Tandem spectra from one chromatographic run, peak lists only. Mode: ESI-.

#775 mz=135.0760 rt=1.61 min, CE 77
peaks:
  135.076: 100
  109.942: 65
  107.050: 2
  106.078: 3
  99.926: 4
  92.026: 2
  89.043: 2
  66.010: 3
  65.015: 2
  61.988: 17

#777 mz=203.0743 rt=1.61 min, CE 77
peaks:
  168.175: 98
  149.955: 99
  105.129: 100
  74.957: 89
  50.015: 94

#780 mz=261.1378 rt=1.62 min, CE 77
peaks:
  218.187: 48
  203.968: 38
  169.842: 45
  80.965: 72
  79.957: 74
  61.988: 100
  59.924: 44
  54.923: 39
  51.911: 40

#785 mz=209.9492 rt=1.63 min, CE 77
peaks:
  209.949: 27
  124.972: 2
  61.988: 100

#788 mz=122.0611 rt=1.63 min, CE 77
peaks:
  122.061: 4
  94.981: 46
  79.957: 100
  64.970: 3
  61.988: 8
  59.014: 2
  44.998: 2

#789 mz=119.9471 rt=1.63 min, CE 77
peaks:
  91.059: 100
  83.988: 7
  79.957: 12
  75.064: 8
  61.988: 23
  61.000: 6
  60.989: 8
  53.992: 7
  41.067: 6

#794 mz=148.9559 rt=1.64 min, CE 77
peaks:
  121.030: 88
  118.967: 9
  118.908: 44
  101.043: 9
  80.965: 10
  79.958: 12
  63.993: 100
  61.988: 70
  59.014: 23
  43.041: 11

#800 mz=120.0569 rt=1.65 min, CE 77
peaks:
  120.057: 100
  110.988: 1
  99.911: 1
  91.059: 12
  89.043: 1
  75.952: 1
  67.929: 1
  61.988: 4
  60.989: 1

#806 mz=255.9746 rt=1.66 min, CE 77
peaks:
  170.997: 100
  164.108: 2
  96.960: 33
  79.957: 13
  61.988: 3
  59.014: 1
  57.976: 3

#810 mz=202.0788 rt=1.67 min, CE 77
peaks:
  159.836: 14
  158.978: 29
  120.057: 25
  117.929: 47
  105.123: 18
  92.928: 20
  61.988: 28
  60.062: 12
  59.014: 100
  52.932: 13

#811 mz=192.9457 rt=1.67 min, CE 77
peaks:
  192.946: 5
  168.207: 2
  163.028: 4
  148.956: 100
  146.959: 3
  59.014: 4
  55.040: 1
  49.014: 1
  45.070: 1

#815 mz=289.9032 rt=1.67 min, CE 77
peaks:
  188.952: 8
  146.966: 6
  144.962: 14
  135.921: 9
  119.947: 2
  117.902: 1
  88.977: 1
  79.958: 1
  61.988: 100
  59.014: 2
  54.049: 1
  53.060: 1

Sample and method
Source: Mus musculus
Mass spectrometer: Thermo orbitrap exploris 240
Study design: Differentiated mouse brown adipocytes, control (empty vector) and MBC knockout, were traced with 13C-labelled branched-chain amino acids (Leu, Ile, Val) to follow carbon flux. Cells were collected at 2, 6 and 24 h after switching to the tracer medium, with unlabeled control cells.
This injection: material: differentiated brown adipocytes; time: 24 h; genotype: MBC knockout; treatment: 13C-labelled BCAA (Leu, Ile, Val) tracer; chromatography: HILIC; ACQUITY UPLC BEH Amide (100 × 2.1mm, 1.7um)
Dataset: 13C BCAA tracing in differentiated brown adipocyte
